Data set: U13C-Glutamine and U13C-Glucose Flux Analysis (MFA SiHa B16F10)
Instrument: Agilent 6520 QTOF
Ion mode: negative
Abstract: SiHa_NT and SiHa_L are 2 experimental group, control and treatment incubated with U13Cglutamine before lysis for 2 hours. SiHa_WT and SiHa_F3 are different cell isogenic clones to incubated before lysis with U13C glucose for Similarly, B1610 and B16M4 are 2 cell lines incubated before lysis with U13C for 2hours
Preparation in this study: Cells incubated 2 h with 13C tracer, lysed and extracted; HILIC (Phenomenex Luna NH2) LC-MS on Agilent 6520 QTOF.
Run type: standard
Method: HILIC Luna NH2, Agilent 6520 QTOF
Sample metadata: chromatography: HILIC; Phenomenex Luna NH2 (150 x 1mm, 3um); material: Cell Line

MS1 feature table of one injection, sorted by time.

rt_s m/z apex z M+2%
1198 595.771 1.3e3 - -
1199 555.778 2.0e3 - -
1200 888.619 1.6e3 - -
1200 766.689 1.5e3 - -
1200 339.882 1.3e3 - -
1200 930.574 1.3e3 - -
1200 929.576 1.2e3 - -
1201 314.899 2.8e3 - -
1201 536.801 2.2e3 - -
1201 545.224 2.0e3 - -
1201 236.922 1.7e3 - -
1201 506.810 1.3e3 - -
1202 313.987 2.6e3 - -
1202 364.823 1.1e3 - -
1203 355.025 1.2e3 - -
1203 257.871 1.1e3 - -
1204 193.051 1.4e3 - -
1205 246.942 1.7e3 - -
1205 285.049 1.4e3 - -
1206 692.713 1.4e3 - -
1206 709.175 1.1e3 - -
1207 673.706 2.6e3 - -
1207 482.952 1.5e3 1 -
1207 196.988 1.1e3 - -
1208 999.920 1.7e3 - -
1208 639.712 1.5e3 - -
1208 866.024 1.3e3 - -
1208 948.591 1.1e3 - -
1209 473.848 2.2e3 - -
1209 705.995 1.2e3 - -
1209 454.867 1.2e3 - -
1210 257.954 1.6e3 - -
1210 405.982 1.6e3 - -
1210 512.798 1.3e3 - -
1211 870.614 1.6e3 - -
1211 283.972 1.1e3 - -
1212 511.810 2.0e3 - -
1212 198.901 1.6e3 - -
1212 999.912 1.6e3 - -
1212 495.800 1.3e3 - -
1212 271.088 1.3e3 - -
1212 929.578 1.2e3 - -
1212 869.619 1.2e3 - -
1212 866.004 1.1e3 - -
1213 258.921 2.5e3 - -
1213 317.921 1.3e3 - -
1214 571.242 1.3e3 - -
1214 506.816 1.3e3 - -
1216 216.910 2.1e3 - -
1217 476.841 2.7e3 - -
1217 323.867 1.6e3 - -
1217 423.794 1.5e3 - -
1217 1008.555 1.2e3 1 -
1217 947.592 1.1e3 - -
1218 338.897 2.9e3 - -
1220 277.880 1.8e3 - -
1220 888.626 1.7e3 1 51
1221 632.753 2.9e3 - -
1221 555.778 1.7e3 - -
1221 512.806 1.3e3 - -
1222 508.257 1.5e3 - -
1222 196.995 1.2e3 - -
1223 511.819 1.8e3 - -
1224 683.174 1.8e3 - -
1224 639.722 1.4e3 - -
1224 454.875 1.2e3 - -
1224 409.305 1.2e3 - -
1225 889.614 1.2e3 - -
1226 398.869 2.4e3 - -
1227 451.938 1.2e3 - -
1227 285.046 1.1e3 - -
1228 928.577 1.4e3 - -
1229 674.715 1.3e3 - -
1230 278.929 1.3e3 - -
1230 946.598 1.3e3 - -
1230 339.888 1.2e3 - -
1230 1007.562 1.1e3 - -
1231 422.992 2.8e3 - -
1231 456.836 2.6e3 - -
1231 623.203 1.7e3 1 -
1231 435.853 1.4e3 - -
1231 866.014 1.2e3 - -
1231 595.779 1.2e3 - -
1231 958.981 1.1e3 - -
1232 340.880 2.4e3 - -
1232 257.072 2.1e3 - -
1232 392.963 2.0e3 - -
1232 505.818 1.6e3 - -
1232 454.872 1.4e3 - -
1233 340.331 1.2e3 - -
1234 495.802 1.4e3 - -
1234 283.974 1.2e3 - -
1234 332.001 1.2e3 - -
1234 869.619 1.2e3 - -
1234 310.353 1.1e3 - -
1235 339.882 1.5e3 - -
1235 929.584 1.2e3 - -
1235 347.014 1.2e3 - -
1236 381.833 2.6e3 - -
1236 258.921 2.1e3 - -
1236 612.779 1.6e3 - -
1236 198.903 1.6e3 - -
1236 482.952 1.4e3 - -
1237 674.706 1.7e3 - -
1237 495.794 1.3e3 - -
1237 355.027 1.2e3 - -
1237 512.799 1.1e3 - -
1237 948.585 1.1e3 - -
1238 391.963 2.3e3 - -
1239 473.842 1.9e3 - -
1239 888.615 1.2e3 - -
1240 395.874 2.4e3 - -
1240 277.877 1.7e3 - -
1240 451.930 1.5e3 - -
1241 886.625 2.2e3 - -
1242 869.611 1.3e3 - -
1243 594.777 2.0e3 - -
1243 502.771 1.3e3 - -
1244 314.902 2.7e3 - -
1244 456.831 2.6e3 - -
1244 561.735 1.5e3 - -
1244 502.763 1.2e3 - -
1245 322.869 2.7e3 - -
1245 216.913 2.1e3 - -
1245 435.846 1.7e3 - -
1245 1008.557 1.4e3 - -
1245 332.003 1.2e3 - -
1245 257.870 1.1e3 - -
1246 476.840 2.2e3 - -
1246 442.800 1.2e3 - -
1246 571.238 1.2e3 - -
1247 323.866 1.3e3 - -
1247 495.798 1.3e3 - -
1248 983.000 1.6e3 - -
1248 271.086 1.4e3 - -
1250 997.021 2.4e3 - -
1250 392.964 1.8e3 - -
1250 505.822 1.3e3 - -
1251 1040.042 1.9e3 - -
1251 999.928 1.6e3 - -
1252 338.900 2.4e3 - -
1252 555.782 1.8e3 1 -
1252 639.716 1.6e3 - -
1252 254.946 1.4e3 - -
1253 1006.558 1.5e3 - -
1253 198.905 1.4e3 - -
1253 435.852 1.4e3 - -
1254 332.000 1.4e3 - -
1254 405.981 1.4e3 - -
1254 579.746 1.1e3 - -
1255 454.874 1.4e3 - -
1255 674.715 1.4e3 - -
1255 571.241 1.3e3 - -
1256 956.983 2.0e3 - -
1256 1001.923 1.7e3 - -
1256 533.812 1.5e3 - -
1257 340.876 2.2e3 - -
1257 339.888 1.2e3 - -
1258 313.988 2.5e3 - -
1258 257.958 1.8e3 - -
1258 1007.556 1.2e3 - -
1259 930.581 1.3e3 - -
1260 692.707 1.2e3 - -
1261 968.007 2.7e3 - -
1261 639.713 1.5e3 - -
1262 475.841 3.0e3 - -
1263 314.987 1.7e3 - -
1263 946.592 1.3e3 1 -
1263 196.992 1.2e3 - -
1263 442.803 1.1e3 - -
1264 502.769 1.5e3 - -
1264 887.624 1.4e3 - -
1265 253.021 2.8e3 - -
1265 752.679 1.9e3 - -
1265 435.850 1.4e3 - -
1265 317.926 1.2e3 - -
1267 339.883 1.3e3 - -
1267 454.865 1.3e3 - -
1268 594.776 1.6e3 - -
1268 983.011 1.5e3 - -
1268 405.987 1.2e3 - -
1269 473.846 2.3e3 - -
1269 258.917 2.0e3 - -
1269 811.642 2.0e3 - -
1269 257.071 1.9e3 - -
1269 236.921 1.8e3 - -
1269 323.865 1.2e3 - -
1272 691.712 1.8e3 - -
1272 868.606 1.5e3 - -
1272 373.043 1.5e3 - -
1272 417.842 1.4e3 - -
1272 929.572 1.1e3 - -
1274 477.816 1.8e3 - -
1274 278.929 1.4e3 - -
1275 334.933 2.3e3 - -
1275 246.939 1.9e3 - -
1275 610.728 1.5e3 - -
1275 423.791 1.3e3 - -
1275 633.746 1.3e3 1 -
1275 866.007 1.1e3 - -
